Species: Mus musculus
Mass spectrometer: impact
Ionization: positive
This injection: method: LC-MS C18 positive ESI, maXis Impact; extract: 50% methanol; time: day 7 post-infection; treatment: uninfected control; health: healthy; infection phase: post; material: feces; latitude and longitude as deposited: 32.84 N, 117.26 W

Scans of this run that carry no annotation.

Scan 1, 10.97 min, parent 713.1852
[117.0957, 100] / [175.1372, 71] / [389.2513, 62] / [395.2531, 62] / [424.2742, 60] / [447.2943, 83] / [453.2954, 81] / [467.3117, 71] / [482.3164, 73] / [505.3357, 64] / [511.3354, 63] / [621.4175, 62] / [679.4612, 71] / [709.4717, 64]

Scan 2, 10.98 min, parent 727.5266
[117.0962, 72] / [157.1263, 50] / [175.1369, 55] / [417.2663, 50] / [438.2872, 50] / [446.2879, 56] / [447.2937, 69] / [475.3101, 60] / [504.3299, 57] / [505.3372, 54] / [701.8124, 56] / [725.2387, 59] / [725.4870, 100] / [725.8187, 57]

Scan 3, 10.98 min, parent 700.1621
[117.0967, 57] / [175.1372, 57] / [389.2528, 45] / [431.2814, 46] / [438.2899, 44] / [447.2940, 58] / [505.3371, 54] / [563.3804, 49] / [679.4573, 46] / [682.4604, 53] / [696.8102, 78] / [697.1453, 100] / [697.4738, 87] / [698.4544, 59]

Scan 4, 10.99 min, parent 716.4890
[117.0959, 4] / [424.2739, 5] / [438.2886, 5] / [447.2951, 5] / [453.2954, 6] / [467.3120, 4] / [482.3165, 5] / [505.3354, 4] / [511.3365, 4] / [563.3760, 4] / [621.4153, 4] / [679.4598, 4] / [714.2340, 4] / [716.4891, 100]

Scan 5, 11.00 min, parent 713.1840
[117.0962, 90] / [175.1372, 72] / [389.2530, 73] / [419.2617, 85] / [424.2731, 84] / [438.2899, 80] / [447.2936, 93] / [453.2937, 84] / [467.3073, 66] / [482.3171, 88] / [496.3332, 72] / [621.4170, 75] / [679.4569, 77] / [709.4683, 100]

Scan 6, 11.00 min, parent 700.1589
[117.0959, 100] / [175.1369, 54] / [389.2525, 62] / [402.2606, 58] / [409.2697, 53] / [438.2904, 64] / [447.2946, 62] / [460.3017, 64] / [505.3333, 52] / [563.3795, 70] / [621.4199, 61] / [679.4568, 64] / [697.1460, 69] / [698.4528, 65]

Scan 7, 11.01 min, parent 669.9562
[667.4559, 85] / [667.7909, 100] / [668.1255, 61]

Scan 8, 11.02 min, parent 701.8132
[117.0955, 6] / [380.2502, 5] / [389.2532, 5] / [431.2815, 6] / [433.2783, 6] / [438.2924, 6] / [447.2952, 6] / [467.3098, 5] / [489.3215, 5] / [505.3339, 6] / [518.3438, 5] / [621.4175, 5] / [679.4589, 6] / [701.8129, 100]

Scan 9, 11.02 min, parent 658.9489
[117.0962, 33] / [175.1363, 24] / [380.2463, 22] / [389.2491, 20] / [438.2863, 26] / [447.2902, 28] / [505.3319, 33] / [563.3782, 19] / [621.4178, 23] / [655.4437, 46] / [655.6962, 100] / [655.9468, 93] / [656.1979, 46] / [656.4449, 27]

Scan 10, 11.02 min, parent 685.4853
[438.2906, 13] / [447.2919, 13] / [467.3109, 13] / [505.3358, 12] / [563.3769, 12] / [667.4563, 29] / [667.7901, 19] / [681.9539, 13] / [682.1322, 54] / [682.1996, 23] / [682.4627, 100] / [682.7020, 12] / [682.7988, 49] / [683.1351, 26]

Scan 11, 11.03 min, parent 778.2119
[117.0959, 100] / [175.1369, 86] / [233.1772, 56] / [389.2518, 59] / [447.2939, 58] / [490.3148, 60] / [519.3276, 41] / [525.3498, 41] / [563.3766, 43] / [725.4670, 45] / [737.4993, 48] / [774.5093, 61] / [774.8497, 50] / [775.1879, 64]

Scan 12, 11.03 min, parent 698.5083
[117.0956, 100] / [175.1376, 77] / [409.2669, 63] / [431.2834, 83] / [438.2863, 71] / [447.2921, 85] / [460.3013, 75] / [496.3331, 65] / [505.3331, 67] / [607.4026, 64] / [621.4164, 70] / [665.4460, 61] / [679.4608, 88] / [696.7126, 69]

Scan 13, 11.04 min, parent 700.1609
[117.0955, 86] / [175.1368, 73] / [402.2606, 71] / [409.2702, 72] / [431.2813, 63] / [433.2776, 72] / [447.2948, 100] / [460.3022, 76] / [489.3226, 65] / [491.3185, 68] / [505.3355, 81] / [621.4189, 80] / [665.4445, 68] / [679.4589, 66]

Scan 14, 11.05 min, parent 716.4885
[117.0949, 4] / [389.2527, 4] / [409.2676, 4] / [419.2629, 4] / [424.2756, 4] / [447.2950, 4] / [453.2941, 4] / [482.3162, 4] / [505.3345, 4] / [511.3354, 4] / [679.4604, 5] / [714.2339, 4] / [714.4828, 5] / [716.4890, 100]

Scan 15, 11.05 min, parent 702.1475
[117.0957, 7] / [402.2613, 7] / [409.2695, 8] / [431.2808, 9] / [438.2893, 7] / [447.2952, 9] / [460.3021, 7] / [467.3122, 6] / [489.3232, 8] / [505.3326, 6] / [607.4028, 6] / [665.4439, 6] / [679.4595, 8] / [702.1476, 100]

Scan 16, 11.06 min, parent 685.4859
[117.0961, 32] / [389.2516, 39] / [438.2876, 44] / [447.2929, 50] / [467.3098, 33] / [496.3315, 30] / [505.3352, 42] / [563.3755, 29] / [621.4167, 42] / [679.4612, 46] / [682.1340, 48] / [682.2019, 27] / [682.4637, 100] / [682.7990, 48]

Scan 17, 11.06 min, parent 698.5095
[117.0956, 78] / [389.2547, 65] / [431.2807, 86] / [433.2785, 75] / [438.2895, 67] / [447.2945, 73] / [460.3020, 100] / [467.3116, 67] / [489.3218, 65] / [496.3316, 69] / [563.3745, 66] / [679.4599, 69] / [696.7164, 82] / [696.9615, 83]

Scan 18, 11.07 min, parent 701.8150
[117.0965, 4] / [409.2714, 5] / [431.2837, 4] / [433.2796, 5] / [438.2913, 4] / [447.2951, 5] / [460.3049, 5] / [467.3138, 4] / [489.3241, 5] / [505.3347, 4] / [621.4203, 5] / [665.4453, 4] / [679.4636, 5] / [701.8153, 100]

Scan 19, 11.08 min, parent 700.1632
[117.0960, 100] / [175.1371, 67] / [389.2532, 70] / [431.2812, 71] / [433.2791, 84] / [447.2949, 81] / [460.3034, 71] / [489.3228, 67] / [491.3202, 68] / [505.3358, 74] / [563.3763, 69] / [621.4190, 69] / [679.4608, 93] / [696.7119, 70]

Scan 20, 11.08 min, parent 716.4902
[117.0960, 6] / [175.1380, 4] / [409.2697, 4] / [424.2772, 4] / [447.2952, 6] / [453.2968, 5] / [482.3161, 4] / [505.3341, 4] / [679.4567, 5] / [709.4717, 5] / [713.9880, 5] / [714.2341, 7] / [714.4850, 5] / [716.4902, 100]

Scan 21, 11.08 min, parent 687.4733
[117.0964, 9] / [380.2498, 10] / [389.2531, 11] / [409.2704, 13] / [438.2914, 14] / [447.2949, 16] / [467.3102, 14] / [496.3307, 13] / [505.3352, 11] / [563.3776, 10] / [621.4191, 10] / [679.4604, 13] / [685.7087, 8] / [687.4723, 100]

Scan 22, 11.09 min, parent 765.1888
[117.0964, 5] / [157.1267, 4] / [175.1373, 4] / [409.2696, 5] / [439.2796, 4] / [447.2950, 5] / [467.3119, 4] / [468.3010, 4] / [497.3215, 5] / [505.3349, 4] / [555.3647, 4] / [679.4620, 4] / [737.5029, 4] / [765.1873, 100]

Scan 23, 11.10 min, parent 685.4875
[117.0965, 70] / [175.1375, 61] / [380.2495, 49] / [389.2547, 77] / [409.2706, 78] / [438.2903, 82] / [447.2955, 100] / [467.3127, 74] / [496.3323, 62] / [505.3366, 94] / [525.3519, 45] / [563.3782, 78] / [621.4200, 89] / [679.4630, 96]

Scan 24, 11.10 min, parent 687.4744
[380.2487, 10] / [389.2539, 12] / [409.2698, 12] / [438.2914, 14] / [447.2954, 14] / [467.3120, 13] / [496.3336, 11] / [505.3363, 10] / [525.3546, 9] / [563.3794, 8] / [621.4196, 12] / [679.4617, 15] / [685.7073, 10] / [687.4734, 100]

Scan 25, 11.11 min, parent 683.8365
[117.0961, 58] / [175.1379, 57] / [380.2495, 67] / [389.2550, 71] / [409.2699, 74] / [438.2924, 85] / [447.2950, 100] / [467.3117, 73] / [496.3324, 72] / [505.3375, 82] / [525.3525, 58] / [563.3780, 71] / [621.4192, 81] / [679.4628, 86]

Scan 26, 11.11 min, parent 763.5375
[117.0960, 100] / [157.1264, 59] / [175.1372, 75] / [410.2632, 42] / [438.2899, 50] / [439.2845, 46] / [447.2951, 52] / [468.3058, 55] / [497.3240, 46] / [526.3452, 43] / [621.4194, 67] / [679.4637, 56] / [681.4422, 47] / [737.5014, 45]

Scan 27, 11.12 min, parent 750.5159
[117.0965, 6] / [417.2679, 4] / [438.2933, 5] / [446.2889, 5] / [447.2928, 5] / [467.3120, 5] / [475.3100, 5] / [504.3302, 5] / [505.3370, 4] / [563.3751, 4] / [621.4179, 4] / [679.4655, 4] / [737.5034, 5] / [750.5151, 100]

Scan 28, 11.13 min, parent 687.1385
[117.0962, 5] / [380.2503, 5] / [389.2531, 8] / [409.2690, 8] / [438.2904, 9] / [447.2949, 9] / [467.3109, 8] / [496.3315, 7] / [505.3360, 8] / [525.3534, 5] / [563.3763, 6] / [621.4171, 8] / [679.4611, 8] / [687.1389, 100]

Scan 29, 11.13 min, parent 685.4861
[117.0959, 69] / [175.1373, 51] / [380.2492, 46] / [389.2532, 83] / [409.2690, 67] / [438.2897, 81] / [438.7932, 45] / [447.2941, 100] / [467.3108, 72] / [496.3315, 64] / [505.3354, 82] / [563.3779, 86] / [621.4174, 94] / [679.4608, 92]

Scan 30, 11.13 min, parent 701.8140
[117.0962, 5] / [375.2388, 4] / [380.2488, 4] / [389.2541, 4] / [409.2703, 4] / [431.2832, 5] / [433.2801, 4] / [438.2931, 5] / [447.2944, 6] / [460.3039, 5] / [467.3105, 4] / [621.4174, 4] / [679.4641, 5] / [701.8145, 100]

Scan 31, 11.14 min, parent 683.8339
[117.0962, 58] / [175.1366, 47] / [380.2477, 63] / [389.2535, 70] / [409.2689, 90] / [438.2894, 85] / [447.2942, 100] / [467.3105, 79] / [496.3320, 60] / [505.3358, 84] / [525.3516, 45] / [563.3761, 79] / [621.4198, 83] / [679.4611, 94]

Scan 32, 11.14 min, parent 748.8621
[115.0807, 51] / [117.0965, 100] / [175.1365, 67] / [233.1783, 48] / [438.2905, 50] / [446.2877, 46] / [447.2958, 59] / [475.3089, 52] / [505.3352, 47] / [562.3693, 50] / [563.3745, 64] / [621.4130, 48] / [679.4606, 48] / [737.5030, 63]

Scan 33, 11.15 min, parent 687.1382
[117.0957, 6] / [380.2476, 5] / [389.2539, 7] / [409.2690, 7] / [438.2899, 8] / [447.2940, 9] / [467.3102, 8] / [496.3316, 6] / [505.3354, 7] / [525.3506, 5] / [563.3760, 7] / [621.4202, 8] / [679.4597, 8] / [687.1383, 100]

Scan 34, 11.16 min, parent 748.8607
[117.0955, 100] / [175.1375, 78] / [233.1788, 54] / [389.2518, 56] / [417.2687, 64] / [438.2899, 53] / [447.2949, 71] / [475.3076, 63] / [504.3298, 63] / [505.3348, 71] / [563.3805, 62] / [621.4191, 56] / [679.4602, 63] / [737.4988, 52]

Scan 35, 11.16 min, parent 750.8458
[117.0960, 7] / [175.1378, 6] / [409.2691, 6] / [417.2643, 6] / [438.2900, 5] / [446.2861, 7] / [447.2937, 7] / [475.3067, 6] / [496.3319, 5] / [504.3268, 6] / [505.3356, 6] / [563.3741, 6] / [621.4153, 6] / [750.8474, 100]

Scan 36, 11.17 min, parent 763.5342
[117.0956, 97] / [175.1386, 100] / [409.2701, 57] / [439.2844, 59] / [447.2941, 81] / [467.3108, 58] / [468.2982, 90] / [497.3193, 57] / [505.3336, 65] / [526.3455, 66] / [555.3633, 67] / [621.4152, 78] / [679.4576, 66] / [737.5022, 62]

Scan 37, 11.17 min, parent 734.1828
[117.0960, 100] / [175.1374, 74] / [389.2528, 53] / [424.2766, 53] / [438.2912, 71] / [447.2962, 72] / [482.3171, 62] / [511.3391, 54] / [540.3602, 55] / [679.4595, 67] / [686.8000, 60] / [687.1404, 69] / [731.1659, 78] / [731.4974, 71]

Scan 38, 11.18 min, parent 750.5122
[117.0962, 4] / [175.1374, 4] / [409.2707, 4] / [438.2899, 4] / [446.2880, 5] / [447.2950, 5] / [467.3126, 4] / [475.3109, 5] / [504.3300, 4] / [505.3351, 4] / [563.3760, 4] / [621.4199, 4] / [737.5013, 4] / [750.5132, 100]

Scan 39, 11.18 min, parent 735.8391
[117.0963, 4] / [175.1369, 5] / [380.2491, 4] / [389.2540, 4] / [409.2687, 4] / [424.2755, 5] / [438.2918, 4] / [447.2939, 5] / [453.2940, 6] / [482.3177, 5] / [679.4582, 4] / [687.1424, 5] / [709.4714, 4] / [735.8382, 100]

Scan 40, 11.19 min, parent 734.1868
[117.0956, 100] / [175.1370, 74] / [233.1788, 79] / [395.2538, 73] / [424.2743, 81] / [438.2937, 88] / [447.2960, 98] / [453.2979, 92] / [505.3326, 86] / [563.3766, 76] / [593.3864, 75] / [679.4633, 78] / [686.8005, 96] / [687.1403, 95]

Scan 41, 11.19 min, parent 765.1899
[117.0962, 8] / [380.2467, 5] / [389.2530, 5] / [438.2892, 5] / [439.2853, 4] / [447.2956, 5] / [497.3192, 6] / [526.3439, 5] / [563.3802, 5] / [621.4153, 5] / [679.4615, 6] / [681.4431, 4] / [737.5041, 6] / [765.1895, 100]

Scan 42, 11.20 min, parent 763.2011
[115.0820, 59] / [117.0966, 100] / [157.1268, 86] / [175.1363, 86] / [389.2549, 91] / [439.2807, 83] / [447.2942, 79] / [468.3025, 59] / [497.3198, 82] / [505.3354, 63] / [525.3513, 59] / [563.3767, 77] / [681.4396, 59] / [737.5085, 86]

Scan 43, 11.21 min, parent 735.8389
[117.0961, 7] / [389.2548, 4] / [395.2552, 4] / [409.2697, 6] / [424.2748, 5] / [438.2886, 5] / [447.2955, 6] / [453.2955, 5] / [467.3094, 4] / [482.3173, 5] / [505.3353, 5] / [511.3372, 5] / [679.4611, 5] / [735.8379, 100]

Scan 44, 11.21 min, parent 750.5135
[117.0959, 5] / [388.2469, 4] / [389.2520, 4] / [417.2659, 4] / [438.2921, 4] / [446.2873, 4] / [447.2943, 4] / [467.3134, 4] / [475.3099, 4] / [505.3367, 4] / [563.3739, 4] / [621.4208, 4] / [737.5060, 4] / [750.5131, 100]

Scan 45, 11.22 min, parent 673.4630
[108.0911, 35] / [117.0963, 55] / [175.1371, 44] / [447.2971, 61] / [504.3294, 31] / [505.3382, 36] / [563.3808, 51] / [669.9512, 55] / [670.2113, 74] / [670.4498, 100] / [670.6985, 47] / [670.9492, 57] / [671.1984, 54] / [671.4486, 41]

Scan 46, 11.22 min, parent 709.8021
[686.8054, 100] / [687.1378, 100] / [687.4731, 67] / [687.8093, 38] / [688.1429, 12] / [696.4638, 6] / [706.1517, 20] / [706.4893, 28] / [706.8192, 21] / [707.1536, 8] / [707.4714, 17] / [707.7215, 19] / [707.9713, 17] / [708.2216, 9]

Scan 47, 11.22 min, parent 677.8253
[117.0957, 22] / [175.1366, 20] / [389.2534, 23] / [409.2704, 22] / [438.2895, 19] / [447.2958, 27] / [467.3132, 19] / [505.3382, 22] / [621.4183, 19] / [674.4497, 59] / [674.7004, 100] / [674.9517, 93] / [675.2019, 56] / [675.4542, 32]

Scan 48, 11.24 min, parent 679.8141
[117.0961, 60] / [175.1377, 38] / [233.1792, 29] / [380.2486, 39] / [389.2547, 64] / [409.2680, 59] / [438.2916, 53] / [447.2963, 100] / [467.3127, 51] / [496.3331, 49] / [505.3370, 82] / [525.3540, 29] / [563.3773, 57] / [621.4214, 70]

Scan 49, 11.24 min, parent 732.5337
[117.0966, 97] / [395.2550, 60] / [409.2707, 72] / [424.2777, 78] / [438.2908, 75] / [447.2950, 91] / [453.2941, 86] / [467.3105, 69] / [482.3184, 100] / [505.3391, 67] / [511.3376, 61] / [621.4189, 60] / [679.4609, 75] / [709.4678, 62]

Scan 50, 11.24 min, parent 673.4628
[117.0965, 52] / [157.1281, 26] / [175.1368, 35] / [233.1793, 25] / [447.2944, 30] / [505.3359, 30] / [563.3755, 26] / [621.4199, 30] / [669.9485, 63] / [670.2087, 58] / [670.4597, 100] / [670.7094, 43] / [670.9512, 53] / [671.1987, 34]

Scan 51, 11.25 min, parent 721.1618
[117.0963, 7] / [375.2378, 5] / [402.2609, 7] / [431.2839, 5] / [433.2814, 6] / [438.2894, 6] / [447.2942, 6] / [460.3018, 7] / [489.3248, 6] / [496.3309, 6] / [679.4636, 5] / [701.4821, 5] / [701.8174, 6] / [721.1630, 100]

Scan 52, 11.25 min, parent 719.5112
[117.0961, 100] / [175.1381, 75] / [409.2727, 76] / [431.2815, 89] / [438.2947, 88] / [447.2947, 98] / [460.3038, 81] / [467.3103, 65] / [489.3253, 82] / [563.3775, 67] / [679.4599, 73] / [716.1558, 64] / [716.4950, 92] / [716.8271, 81]

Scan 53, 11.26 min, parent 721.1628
[117.0956, 7] / [389.2546, 5] / [431.2835, 6] / [433.2812, 5] / [438.2943, 6] / [447.2952, 6] / [460.3031, 5] / [489.3243, 5] / [505.3374, 5] / [518.3489, 5] / [621.4227, 5] / [665.4480, 5] / [679.4600, 5] / [721.1630, 100]

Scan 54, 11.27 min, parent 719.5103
[117.0959, 92] / [175.1374, 79] / [409.2720, 74] / [431.2827, 100] / [438.2906, 92] / [447.2956, 87] / [467.3114, 74] / [505.3389, 97] / [518.3459, 78] / [549.3652, 70] / [621.4178, 73] / [679.4627, 74] / [716.4885, 73] / [717.7385, 66]

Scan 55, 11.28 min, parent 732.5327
[117.0966, 100] / [389.2545, 68] / [395.2537, 64] / [409.2688, 63] / [424.2761, 79] / [438.2922, 74] / [447.2965, 91] / [453.2962, 75] / [467.3120, 68] / [482.3184, 78] / [496.3311, 65] / [505.3366, 67] / [621.4191, 66] / [679.4598, 64]

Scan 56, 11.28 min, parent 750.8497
[117.0969, 9] / [380.2479, 6] / [405.2494, 6] / [409.2739, 7] / [417.2685, 7] / [438.2918, 6] / [446.2863, 7] / [467.3151, 8] / [496.3349, 6] / [504.3292, 7] / [533.3530, 7] / [563.3749, 6] / [621.4171, 6] / [750.8497, 100]

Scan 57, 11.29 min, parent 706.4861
[389.2545, 7] / [409.2696, 10] / [438.2909, 12] / [447.2944, 7] / [467.3120, 10] / [505.3384, 8] / [621.4213, 8] / [679.4582, 8] / [686.8062, 23] / [687.1400, 24] / [687.4758, 15] / [703.2283, 9] / [703.4789, 10] / [706.4872, 100]

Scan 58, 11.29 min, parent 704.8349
[117.0957, 21] / [389.2533, 21] / [409.2731, 24] / [438.2913, 20] / [467.3120, 28] / [679.4636, 24] / [686.8072, 43] / [687.1395, 38] / [701.4802, 62] / [701.8171, 100] / [702.1514, 69] / [702.4821, 31] / [702.9796, 27] / [703.2278, 37]

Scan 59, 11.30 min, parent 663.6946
[133.0907, 7] / [226.9537, 6] / [389.2527, 6] / [396.2464, 5] / [403.2527, 5] / [417.2673, 6] / [438.2852, 5] / [439.2854, 5] / [446.2900, 4] / [511.3382, 6] / [512.3292, 5] / [526.3513, 5] / [563.3756, 6] / [663.6970, 100]

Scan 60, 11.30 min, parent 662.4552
[117.0971, 86] / [133.0932, 65] / [175.1373, 54] / [177.1186, 54] / [417.2650, 56] / [447.2886, 66] / [453.2927, 66] / [454.2911, 62] / [496.3224, 60] / [526.3425, 55] / [659.1996, 82] / [659.4538, 100] / [659.6857, 90] / [659.9401, 52]
